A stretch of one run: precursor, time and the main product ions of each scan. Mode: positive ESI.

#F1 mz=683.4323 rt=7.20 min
ions:
  141.090: 8
  202.150: 7
  242.068: 8
  301.137: 8
  305.301: 7
  314.168: 7
  327.952: 7
  406.263: 14
  406.341: 8
  408.210: 7
  475.742: 7
  623.258: 7
  655.953: 8
  683.434: 100

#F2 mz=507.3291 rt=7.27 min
ions:
  107.970: 2
  156.075: 3
  169.001: 2
  171.063: 2
  173.080: 2
  215.089: 2
  243.124: 3
  251.135: 2
  259.131: 2
  301.142: 3
  401.116: 2
  421.223: 4
  437.230: 2
  507.328: 100

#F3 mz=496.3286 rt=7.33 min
ions:
  98.984: 7
  158.087: 8
  158.964: 9
  172.101: 6
  190.049: 7
  195.110: 6
  249.117: 6
  301.144: 9
  350.230: 6
  389.240: 7
  447.289: 13
  468.228: 8
  479.245: 9
  496.330: 100

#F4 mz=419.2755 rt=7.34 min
ions:
  136.082: 6
  162.983: 7
  171.062: 10
  172.037: 6
  181.019: 6
  241.091: 6
  273.072: 7
  288.194: 6
  292.939: 6
  293.137: 9
  315.192: 8
  375.214: 6
  393.252: 6
  419.276: 100

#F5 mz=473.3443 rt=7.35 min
ions:
  128.078: 3
  156.060: 5
  164.119: 3
  173.131: 6
  177.091: 4
  199.090: 3
  236.164: 3
  254.100: 4
  276.896: 3
  302.130: 4
  324.180: 3
  371.154: 4
  442.186: 4
  473.344: 100

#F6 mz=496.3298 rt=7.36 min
ions:
  82.953: 9
  160.078: 9
  177.123: 9
  197.126: 14
  207.067: 9
  260.165: 9
  304.173: 9
  305.200: 9
  307.211: 9
  322.164: 18
  339.218: 10
  412.340: 9
  437.241: 15
  496.329: 100

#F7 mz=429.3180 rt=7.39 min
ions:
  121.079: 5
  200.036: 4
  231.171: 5
  254.143: 5
  261.134: 6
  263.207: 4
  267.286: 4
  311.293: 20
  312.297: 10
  343.219: 4
  351.157: 6
  370.285: 5
  372.175: 5
  429.317: 100

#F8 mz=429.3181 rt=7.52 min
ions:
  90.975: 3
  132.094: 3
  158.962: 4
  173.059: 2
  212.068: 3
  254.109: 2
  279.339: 3
  311.293: 14
  312.298: 5
  323.261: 2
  324.325: 3
  345.241: 3
  386.873: 3
  429.318: 100

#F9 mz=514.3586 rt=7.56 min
ions:
  117.092: 32
  175.081: 20
  175.130: 23
  240.082: 27
  297.241: 40
  313.202: 52
  331.212: 48
  371.241: 20
  389.253: 100
  390.257: 23
  447.293: 70
  448.291: 39
  503.307: 31
  505.334: 58

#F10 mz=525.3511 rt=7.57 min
ions:
  90.979: 3
  117.093: 3
  172.097: 10
  178.055: 4
  205.132: 3
  226.107: 4
  254.101: 5
  297.206: 3
  297.241: 5
  300.951: 3
  301.139: 7
  313.204: 3
  505.328: 4
  525.350: 100

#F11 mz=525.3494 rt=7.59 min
ions:
  93.075: 3
  133.083: 3
  172.097: 5
  186.114: 4
  205.140: 2
  297.235: 4
  297.293: 2
  301.145: 3
  343.219: 3
  351.746: 3
  447.292: 5
  467.283: 3
  505.333: 4
  525.350: 100

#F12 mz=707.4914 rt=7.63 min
ions:
  92.065: 8
  93.070: 9
  137.064: 8
  260.014: 8
  287.797: 8
  321.245: 8
  327.245: 8
  343.218: 9
  353.187: 9
  376.251: 9
  461.376: 8
  644.377: 8
  663.474: 8
  707.493: 100

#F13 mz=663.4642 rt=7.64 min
ions:
  103.054: 2
  107.047: 2
  136.059: 4
  252.900: 2
  291.237: 2
  315.294: 2
  363.178: 2
  374.432: 2
  378.331: 2
  458.200: 2
  496.462: 2
  497.389: 2
  661.269: 2
  663.467: 100

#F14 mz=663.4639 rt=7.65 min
ions:
  136.113: 2
  164.931: 4
  299.260: 2
  319.210: 3
  348.281: 4
  376.251: 4
  421.742: 3
  465.119: 3
  475.227: 3
  508.605: 3
  509.192: 3
  545.284: 3
  602.361: 3
  663.464: 100

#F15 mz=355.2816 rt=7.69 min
ions:
  94.061: 10
  100.091: 10
  119.085: 9
  123.115: 11
  136.112: 13
  164.108: 16
  170.062: 9
  192.016: 9
  193.058: 9
  200.125: 13
  241.125: 13
  296.331: 11
  315.248: 9
  355.281: 100

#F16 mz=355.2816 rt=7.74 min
ions:
  133.096: 14
  136.128: 16
  195.105: 12
  213.120: 12
  217.129: 11
  218.872: 12
  219.217: 11
  223.148: 11
  246.240: 11
  271.046: 11
  295.801: 11
  325.176: 13
  325.219: 13
  355.283: 100

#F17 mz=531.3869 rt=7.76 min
ions:
  131.977: 6
  172.097: 11
  191.161: 6
  191.865: 5
  211.097: 7
  226.062: 7
  293.182: 5
  302.141: 5
  335.236: 6
  356.239: 5
  487.399: 5
  523.803: 5
  529.318: 7
  531.388: 100

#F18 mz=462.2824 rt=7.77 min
ions:
  121.067: 13
  121.117: 12
  162.128: 27
  173.095: 11
  190.122: 23
  208.136: 15
  226.142: 14
  227.147: 17
  290.135: 15
  291.137: 12
  342.241: 16
  350.158: 26
  402.265: 37
  462.283: 100

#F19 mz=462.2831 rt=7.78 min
ions:
  98.061: 9
  121.069: 10
  121.099: 9
  162.130: 9
  179.105: 18
  181.120: 13
  190.123: 27
  208.135: 10
  227.146: 11
  290.136: 17
  343.252: 10
  350.161: 12
  402.257: 31
  462.283: 100

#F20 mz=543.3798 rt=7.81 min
ions:
  87.046: 30
  117.092: 41
  163.110: 22
  172.095: 30
  313.200: 31
  331.207: 46
  371.235: 34
  389.251: 62
  390.260: 21
  429.285: 21
  447.295: 100
  448.300: 23
  505.337: 80
  541.272: 22

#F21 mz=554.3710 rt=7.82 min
ions:
  184.889: 2
  186.117: 2
  211.091: 2
  244.140: 2
  290.141: 2
  308.149: 3
  331.220: 2
  347.032: 2
  354.185: 2
  389.252: 2
  447.294: 4
  505.325: 3
  529.359: 4
  554.371: 100

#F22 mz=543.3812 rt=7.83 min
ions:
  115.076: 23
  117.091: 39
  233.177: 37
  273.165: 24
  313.198: 40
  331.210: 61
  332.223: 28
  371.238: 32
  389.253: 100
  390.252: 42
  447.294: 91
  448.297: 37
  505.337: 52
  506.337: 23

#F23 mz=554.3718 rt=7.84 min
ions:
  101.060: 2
  172.098: 2
  217.141: 3
  234.146: 3
  262.148: 2
  290.139: 2
  301.139: 2
  308.147: 2
  371.239: 2
  389.250: 4
  447.302: 2
  487.319: 2
  505.334: 2
  554.372: 100

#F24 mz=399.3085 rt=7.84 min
ions:
  101.058: 6
  107.049: 6
  117.967: 8
  126.973: 6
  130.048: 6
  154.983: 6
  176.022: 7
  221.113: 7
  240.059: 6
  278.005: 6
  297.973: 6
  298.110: 6
  397.232: 12
  399.308: 100

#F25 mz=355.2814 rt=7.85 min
ions:
  94.871: 14
  116.071: 13
  147.120: 11
  148.985: 11
  166.135: 12
  183.120: 17
  217.161: 13
  219.078: 12
  226.050: 15
  262.060: 12
  281.150: 12
  287.065: 12
  296.858: 12
  355.282: 100

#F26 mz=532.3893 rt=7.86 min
ions:
  99.080: 87
  108.084: 26
  115.076: 76
  117.090: 93
  157.126: 47
  172.098: 46
  175.137: 41
  176.144: 26
  211.068: 26
  254.100: 37
  289.855: 28
  329.019: 27
  349.989: 25
  532.393: 100

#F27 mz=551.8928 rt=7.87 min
ions:
  101.064: 39
  157.104: 36
  172.096: 100
  190.161: 38
  254.101: 51
  262.140: 57
  281.140: 52
  389.253: 38
  447.299: 68
  482.274: 38
  505.332: 40
  511.384: 36
  549.323: 62
  550.338: 43

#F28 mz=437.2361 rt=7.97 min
ions:
  123.047: 9
  130.062: 7
  136.076: 15
  163.850: 7
  165.051: 10
  173.099: 7
  180.964: 7
  183.115: 9
  267.137: 7
  282.184: 7
  342.124: 7
  417.183: 7
  435.143: 7
  437.238: 100

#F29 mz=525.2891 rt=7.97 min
ions:
  134.004: 5
  175.031: 5
  188.968: 6
  217.123: 10
  218.138: 6
  225.053: 5
  231.057: 5
  279.127: 6
  286.794: 6
  330.265: 5
  363.050: 5
  405.884: 6
  523.329: 12
  525.289: 100

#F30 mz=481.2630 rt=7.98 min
ions:
  107.052: 10
  123.129: 8
  144.105: 8
  163.115: 12
  172.098: 17
  192.127: 7
  193.098: 8
  195.108: 7
  254.110: 7
  310.306: 7
  368.231: 7
  389.808: 7
  479.245: 10
  481.263: 100

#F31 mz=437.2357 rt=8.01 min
ions:
  117.073: 7
  137.131: 10
  158.085: 15
  193.902: 7
  254.103: 6
  261.148: 8
  264.166: 6
  280.204: 6
  309.792: 6
  316.143: 7
  319.193: 6
  360.106: 6
  405.660: 6
  437.236: 100

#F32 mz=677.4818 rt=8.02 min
ions:
  115.116: 4
  235.120: 4
  239.016: 4
  250.073: 4
  266.835: 4
  276.206: 4
  299.264: 4
  360.204: 4
  417.135: 4
  429.465: 4
  434.650: 4
  490.199: 4
  675.416: 5
  677.482: 100

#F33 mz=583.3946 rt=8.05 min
ions:
  172.098: 4
  246.246: 2
  301.142: 4
  331.208: 3
  389.253: 7
  447.300: 4
  458.402: 3
  505.338: 3
  525.290: 2
  561.368: 3
  563.376: 2
  577.084: 2
  581.361: 3
  583.393: 100

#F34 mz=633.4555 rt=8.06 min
ions:
  97.099: 3
  120.082: 3
  216.173: 3
  226.958: 3
  293.124: 3
  314.170: 3
  330.261: 3
  362.214: 3
  437.232: 3
  560.996: 3
  569.311: 4
  571.449: 3
  577.404: 3
  633.457: 100

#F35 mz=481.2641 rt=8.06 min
ions:
  140.075: 5
  144.071: 6
  146.925: 5
  172.102: 15
  184.101: 5
  186.156: 5
  206.150: 7
  254.102: 6
  312.843: 5
  349.120: 5
  364.169: 6
  378.455: 6
  479.292: 7
  481.264: 100

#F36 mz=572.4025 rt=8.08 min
ions:
  117.091: 28
  313.199: 29
  331.210: 39
  371.246: 32
  389.251: 73
  390.256: 28
  429.282: 28
  447.295: 100
  487.328: 33
  505.336: 70
  506.338: 25
  545.355: 26
  563.378: 46
  569.312: 65

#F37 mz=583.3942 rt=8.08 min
ions:
  117.089: 2
  133.085: 3
  175.134: 2
  254.100: 1
  371.226: 3
  389.250: 4
  447.291: 3
  449.303: 2
  505.333: 3
  563.381: 2
  580.352: 2
  580.429: 2
  580.896: 1
  583.394: 100

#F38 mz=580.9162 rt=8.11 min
ions:
  117.089: 95
  172.098: 38
  184.891: 38
  267.131: 49
  290.167: 39
  313.208: 41
  331.208: 41
  371.231: 42
  389.252: 89
  390.216: 41
  447.297: 100
  448.301: 45
  561.378: 40
  579.348: 74

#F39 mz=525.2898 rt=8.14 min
ions:
  136.907: 8
  149.019: 8
  161.101: 7
  164.112: 9
  252.876: 14
  258.936: 8
  308.262: 7
  321.784: 8
  334.203: 10
  350.239: 7
  522.313: 9
  523.282: 10
  523.597: 7
  525.294: 100

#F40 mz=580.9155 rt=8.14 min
ions:
  117.092: 57
  172.095: 57
  175.132: 74
  184.886: 51
  254.107: 58
  262.172: 61
  283.270: 50
  301.144: 76
  313.197: 68
  335.265: 52
  389.253: 82
  447.291: 76
  563.376: 63
  579.351: 100

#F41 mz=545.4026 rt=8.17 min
ions:
  106.052: 10
  132.105: 7
  154.087: 7
  172.093: 11
  173.104: 7
  175.108: 7
  215.892: 7
  259.128: 9
  283.263: 11
  289.081: 13
  336.256: 7
  397.233: 7
  481.057: 7
  545.402: 100

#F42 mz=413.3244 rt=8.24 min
ions:
  84.081: 9
  102.060: 10
  138.063: 7
  144.103: 8
  172.060: 8
  172.096: 11
  188.092: 14
  281.180: 9
  327.076: 17
  328.090: 11
  343.188: 7
  370.283: 8
  410.447: 7
  413.326: 100

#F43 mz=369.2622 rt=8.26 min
ions:
  107.090: 11
  117.076: 11
  130.089: 11
  133.103: 11
  137.140: 15
  185.019: 10
  185.915: 11
  201.096: 11
  203.161: 10
  205.104: 10
  225.044: 10
  237.146: 10
  327.225: 16
  369.264: 100

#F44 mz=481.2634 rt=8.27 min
ions:
  105.035: 6
  164.107: 6
  172.100: 9
  184.884: 9
  195.064: 7
  267.192: 6
  277.930: 6
  283.264: 11
  297.250: 8
  345.231: 7
  359.043: 7
  477.528: 6
  479.300: 13
  481.265: 100

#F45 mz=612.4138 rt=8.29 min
ions:
  91.981: 3
  117.089: 5
  157.118: 4
  228.081: 3
  246.100: 4
  300.129: 3
  302.824: 3
  331.210: 5
  389.255: 4
  442.295: 3
  447.292: 4
  469.474: 3
  561.366: 3
  612.417: 100

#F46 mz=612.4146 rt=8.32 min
ions:
  117.092: 3
  175.139: 1
  184.892: 2
  233.176: 2
  313.202: 2
  331.216: 2
  389.245: 2
  390.259: 2
  447.295: 3
  503.326: 1
  505.341: 1
  506.342: 2
  610.429: 2
  612.415: 100

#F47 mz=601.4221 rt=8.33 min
ions:
  117.091: 57
  163.111: 45
  175.132: 27
  195.104: 31
  267.123: 100
  313.200: 38
  323.187: 95
  324.192: 35
  331.211: 46
  389.251: 62
  447.296: 62
  448.295: 29
  505.337: 80
  563.379: 40

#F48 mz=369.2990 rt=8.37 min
ions:
  95.100: 5
  106.091: 7
  107.086: 5
  111.078: 5
  127.991: 5
  136.123: 5
  150.142: 5
  228.066: 5
  231.060: 5
  251.234: 5
  260.130: 5
  276.788: 5
  305.723: 5
  369.299: 100

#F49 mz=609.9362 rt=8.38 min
ions:
  115.082: 62
  172.099: 53
  200.884: 54
  233.879: 66
  288.207: 64
  331.211: 72
  340.165: 57
  389.251: 100
  447.300: 82
  450.010: 56
  505.341: 85
  563.389: 98
  604.493: 74
  607.381: 63

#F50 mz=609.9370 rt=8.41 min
ions:
  108.968: 63
  128.097: 76
  162.908: 87
  186.127: 67
  234.152: 82
  284.820: 69
  291.133: 60
  300.339: 82
  313.201: 63
  389.252: 96
  391.278: 100
  447.291: 63
  448.305: 70
  563.374: 80

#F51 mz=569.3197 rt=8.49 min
ions:
  148.070: 11
  183.142: 11
  184.892: 23
  190.135: 18
  207.139: 14
  234.151: 16
  235.137: 15
  244.133: 18
  280.157: 18
  281.154: 14
  291.231: 15
  301.145: 33
  354.229: 25
  569.318: 100

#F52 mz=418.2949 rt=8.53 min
ions:
  98.065: 7
  119.085: 8
  151.043: 7
  153.052: 6
  158.095: 7
  160.043: 7
  169.097: 6
  184.890: 10
  185.217: 7
  229.953: 6
  252.130: 6
  306.167: 31
  416.263: 7
  418.295: 100

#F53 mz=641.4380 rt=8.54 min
ions:
  101.062: 2
  177.116: 2
  186.135: 2
  306.193: 2
  389.255: 4
  447.290: 3
  448.299: 3
  460.034: 2
  504.332: 3
  504.916: 2
  505.334: 2
  563.374: 2
  621.418: 2
  641.438: 100

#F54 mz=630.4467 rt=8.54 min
ions:
  100.083: 30
  115.079: 35
  117.092: 52
  157.123: 38
  175.136: 69
  186.129: 40
  233.176: 31
  331.208: 55
  389.252: 100
  447.293: 95
  503.319: 53
  505.339: 73
  545.360: 30
  563.384: 38

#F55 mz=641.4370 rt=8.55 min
ions:
  117.090: 3
  152.996: 2
  158.083: 2
  186.130: 3
  252.133: 2
  323.120: 1
  387.235: 2
  389.255: 4
  447.293: 3
  504.336: 2
  505.334: 3
  563.389: 2
  604.412: 2
  641.439: 100

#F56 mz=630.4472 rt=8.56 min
ions:
  117.092: 31
  175.135: 55
  233.176: 62
  313.200: 35
  314.202: 30
  371.247: 31
  389.255: 93
  429.290: 36
  447.296: 100
  448.306: 44
  505.339: 82
  506.342: 53
  563.385: 30
  621.425: 47

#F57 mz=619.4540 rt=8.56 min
ions:
  108.087: 26
  117.093: 18
  175.135: 14
  287.958: 15
  289.942: 14
  331.960: 28
  393.969: 33
  415.977: 23
  475.994: 29
  477.990: 70
  540.010: 100
  541.009: 28
  558.031: 32
  617.466: 15

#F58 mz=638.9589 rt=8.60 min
ions:
  175.135: 88
  184.891: 76
  233.135: 46
  313.195: 68
  331.215: 47
  389.251: 87
  447.295: 87
  503.310: 67
  505.335: 100
  563.376: 86
  619.406: 44
  621.422: 72
  636.410: 75
  637.404: 55

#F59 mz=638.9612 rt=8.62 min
ions:
  175.137: 60
  186.121: 59
  209.041: 50
  241.152: 50
  331.207: 100
  372.255: 55
  389.254: 78
  429.278: 70
  447.290: 56
  505.338: 85
  563.372: 47
  577.394: 47
  636.407: 68
  637.419: 80

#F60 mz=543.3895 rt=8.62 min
ions:
  59.013: 4
  125.158: 5
  147.118: 5
  208.145: 5
  217.124: 4
  221.118: 4
  239.131: 5
  251.162: 5
  260.067: 4
  343.248: 5
  523.274: 5
  540.537: 5
  541.303: 8
  543.389: 100

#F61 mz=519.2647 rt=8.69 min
ions:
  184.890: 2
  202.123: 3
  248.126: 3
  250.144: 2
  251.047: 2
  264.153: 3
  303.168: 3
  307.114: 3
  322.190: 2
  363.175: 5
  405.232: 3
  516.337: 4
  517.361: 13
  519.264: 100

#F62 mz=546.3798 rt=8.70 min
ions:
  165.066: 5
  207.064: 6
  250.180: 5
  322.128: 12
  345.202: 5
  432.236: 9
  434.255: 36
  435.252: 16
  439.852: 5
  489.319: 9
  543.391: 11
  544.356: 12
  544.390: 8
  546.381: 100

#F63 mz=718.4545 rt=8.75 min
ions:
  260.167: 6
  334.167: 8
  352.175: 7
  486.283: 10
  519.263: 12
  546.306: 12
  577.510: 6
  598.411: 13
  658.431: 31
  659.436: 16
  659.478: 5
  715.450: 9
  716.439: 12
  718.453: 100

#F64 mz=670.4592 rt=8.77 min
ions:
  315.202: 3
  333.253: 3
  343.202: 3
  344.208: 3
  361.219: 3
  374.233: 2
  388.250: 3
  421.259: 8
  447.293: 4
  505.338: 3
  506.333: 3
  563.379: 3
  668.404: 4
  670.459: 100

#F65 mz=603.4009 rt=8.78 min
ions:
  172.097: 21
  223.147: 18
  234.149: 20
  251.139: 21
  279.208: 21
  280.158: 23
  325.213: 50
  409.277: 26
  492.291: 17
  521.395: 18
  543.382: 57
  544.392: 55
  545.404: 19
  603.401: 100

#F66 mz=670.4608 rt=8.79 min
ions:
  117.091: 4
  157.121: 2
  297.204: 2
  332.183: 2
  343.204: 2
  361.216: 2
  389.253: 2
  421.261: 3
  505.339: 3
  519.269: 3
  563.381: 2
  613.344: 2
  622.428: 3
  670.461: 100

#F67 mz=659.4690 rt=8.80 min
ions:
  117.091: 80
  175.135: 40
  255.158: 48
  313.199: 31
  331.212: 83
  389.254: 73
  447.296: 100
  448.295: 42
  505.341: 81
  519.264: 44
  563.383: 57
  564.385: 40
  603.415: 33
  621.423: 47

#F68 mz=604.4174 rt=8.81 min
ions:
  207.144: 12
  223.146: 14
  234.154: 18
  234.186: 12
  325.214: 24
  384.172: 12
  409.269: 13
  432.276: 11
  492.307: 15
  521.398: 20
  543.381: 32
  544.395: 25
  545.401: 19
  604.418: 100

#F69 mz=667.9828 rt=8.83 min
ions:
  117.091: 43
  118.098: 42
  162.908: 48
  331.208: 73
  333.214: 41
  389.253: 100
  390.255: 57
  435.290: 38
  447.294: 57
  505.345: 80
  506.344: 41
  563.383: 79
  564.379: 53
  666.467: 43

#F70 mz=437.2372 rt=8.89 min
ions:
  172.098: 8
  184.894: 9
  209.121: 5
  252.124: 5
  280.165: 6
  286.092: 5
  321.155: 6
  343.289: 5
  390.312: 8
  391.283: 5
  395.351: 5
  435.231: 8
  435.305: 7
  437.238: 100

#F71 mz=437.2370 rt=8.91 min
ions:
  89.062: 5
  146.911: 4
  151.040: 5
  172.125: 5
  184.891: 8
  195.098: 6
  213.112: 5
  245.019: 5
  268.123: 4
  295.266: 4
  375.331: 5
  395.311: 4
  435.218: 9
  437.239: 100

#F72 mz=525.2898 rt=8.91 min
ions:
  82.079: 6
  97.105: 7
  162.904: 7
  184.892: 13
  217.117: 8
  295.126: 6
  337.319: 6
  344.796: 6
  382.298: 6
  458.275: 6
  485.375: 6
  522.598: 13
  523.348: 6
  525.291: 100

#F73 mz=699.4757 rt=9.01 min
ions:
  117.090: 2
  255.152: 2
  313.199: 2
  330.191: 2
  351.787: 2
  370.178: 2
  389.251: 3
  447.312: 2
  462.311: 2
  505.331: 4
  564.270: 2
  673.706: 2
  692.210: 2
  699.475: 100

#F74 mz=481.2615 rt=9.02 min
ions:
  87.042: 14
  101.063: 7
  144.004: 6
  148.073: 7
  181.105: 6
  216.923: 5
  254.098: 8
  282.160: 6
  323.000: 6
  324.169: 6
  391.354: 6
  435.296: 9
  479.268: 11
  481.261: 100

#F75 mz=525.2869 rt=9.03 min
ions:
  158.079: 7
  159.083: 8
  184.890: 9
  223.088: 7
  252.874: 7
  281.139: 6
  381.326: 7
  437.267: 8
  441.810: 7
  522.352: 8
  522.590: 12
  523.284: 8
  523.371: 7
  525.288: 100

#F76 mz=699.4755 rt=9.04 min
ions:
  117.090: 2
  118.092: 2
  157.102: 2
  175.126: 2
  184.889: 3
  233.172: 2
  389.250: 3
  447.294: 2
  468.292: 1
  503.314: 1
  505.334: 1
  621.415: 2
  693.342: 1
  699.475: 100

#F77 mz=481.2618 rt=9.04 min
ions:
  100.071: 6
  125.106: 7
  158.084: 10
  159.126: 6
  161.997: 10
  172.095: 6
  184.889: 10
  186.110: 6
  216.973: 6
  241.267: 8
  253.048: 7
  281.799: 6
  479.268: 11
  481.263: 100

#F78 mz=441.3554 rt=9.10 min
ions:
  95.084: 9
  137.095: 8
  152.072: 8
  171.986: 7
  184.890: 16
  186.890: 8
  321.915: 7
  355.667: 8
  438.249: 10
  438.491: 7
  439.244: 12
  439.325: 10
  439.498: 17
  441.354: 100

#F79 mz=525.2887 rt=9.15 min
ions:
  184.889: 8
  185.086: 8
  185.887: 6
  186.882: 6
  196.019: 8
  216.113: 7
  233.902: 6
  260.120: 7
  434.259: 7
  458.264: 7
  493.923: 6
  523.365: 7
  523.604: 13
  525.287: 100

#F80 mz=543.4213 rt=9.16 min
ions:
  133.085: 7
  156.066: 9
  172.098: 7
  178.159: 7
  212.238: 6
  230.108: 6
  252.877: 6
  256.264: 12
  258.128: 9
  370.252: 24
  378.307: 7
  428.323: 6
  482.378: 8
  543.423: 100

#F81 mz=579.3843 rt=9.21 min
ions:
  101.095: 7
  148.982: 8
  158.079: 12
  184.885: 13
  405.307: 8
  421.244: 7
  449.242: 12
  459.345: 8
  465.242: 20
  467.259: 14
  468.267: 9
  531.380: 7
  577.370: 57
  579.386: 100

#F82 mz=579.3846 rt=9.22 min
ions:
  109.101: 7
  110.954: 8
  167.117: 8
  172.097: 9
  184.886: 7
  278.084: 8
  320.870: 9
  465.242: 16
  467.179: 7
  467.262: 15
  468.269: 8
  525.292: 8
  577.367: 53
  579.382: 100

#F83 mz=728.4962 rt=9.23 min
ions:
  100.041: 4
  156.964: 4
  172.096: 5
  186.131: 4
  233.171: 5
  245.229: 3
  254.101: 4
  311.164: 3
  389.249: 4
  505.334: 4
  559.441: 3
  563.374: 5
  678.679: 3
  728.494: 100

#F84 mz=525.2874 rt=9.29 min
ions:
  80.948: 5
  109.105: 6
  147.120: 9
  153.074: 7
  184.887: 7
  212.250: 5
  223.112: 7
  251.091: 6
  293.232: 6
  303.093: 6
  325.032: 5
  397.247: 6
  523.597: 5
  525.286: 100

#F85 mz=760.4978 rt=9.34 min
ions:
  131.033: 8
  298.133: 6
  328.143: 7
  514.282: 6
  588.361: 8
  589.364: 9
  644.412: 7
  698.442: 8
  700.472: 22
  701.481: 9
  703.438: 12
  757.495: 10
  758.487: 27
  760.496: 100

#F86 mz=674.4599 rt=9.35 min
ions:
  116.073: 10
  175.149: 13
  207.209: 16
  239.095: 10
  448.195: 11
  535.471: 19
  560.311: 11
  562.330: 29
  563.343: 21
  568.415: 11
  569.421: 10
  617.391: 13
  672.438: 43
  674.458: 100

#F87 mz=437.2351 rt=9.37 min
ions:
  96.088: 4
  173.017: 6
  219.039: 5
  221.053: 5
  272.163: 4
  297.221: 5
  335.654: 5
  347.251: 5
  378.241: 4
  393.216: 5
  434.334: 5
  435.220: 7
  435.303: 6
  437.235: 100

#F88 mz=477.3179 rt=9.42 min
ions:
  84.044: 29
  153.056: 34
  155.070: 61
  171.066: 30
  251.043: 47
  307.111: 36
  363.167: 77
  365.188: 50
  368.210: 35
  419.316: 41
  431.338: 34
  474.356: 31
  475.372: 42
  477.315: 100

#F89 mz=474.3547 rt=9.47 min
ions:
  106.066: 7
  111.049: 7
  136.064: 9
  234.139: 7
  271.065: 7
  277.137: 7
  307.105: 23
  362.227: 15
  362.268: 10
  363.171: 19
  363.225: 7
  427.205: 7
  471.326: 7
  474.353: 100

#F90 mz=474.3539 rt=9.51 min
ions:
  90.977: 11
  237.138: 13
  251.051: 25
  305.129: 14
  307.105: 35
  345.163: 11
  360.216: 17
  362.228: 14
  363.172: 25
  363.235: 15
  419.231: 28
  429.370: 13
  431.317: 12
  474.352: 100

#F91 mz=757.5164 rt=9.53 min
ions:
  184.122: 3
  254.103: 2
  261.934: 7
  352.787: 4
  447.286: 5
  458.204: 3
  483.495: 3
  505.333: 3
  563.382: 3
  611.484: 4
  661.846: 3
  737.503: 4
  755.448: 4
  757.516: 100

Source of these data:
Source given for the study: environmental samples
MS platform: maXis
Preparation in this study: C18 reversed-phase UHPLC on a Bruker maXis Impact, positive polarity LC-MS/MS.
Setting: cave
Material: bacterial isolate
Data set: Cave Bacteria Metabolic Profiling
Accession: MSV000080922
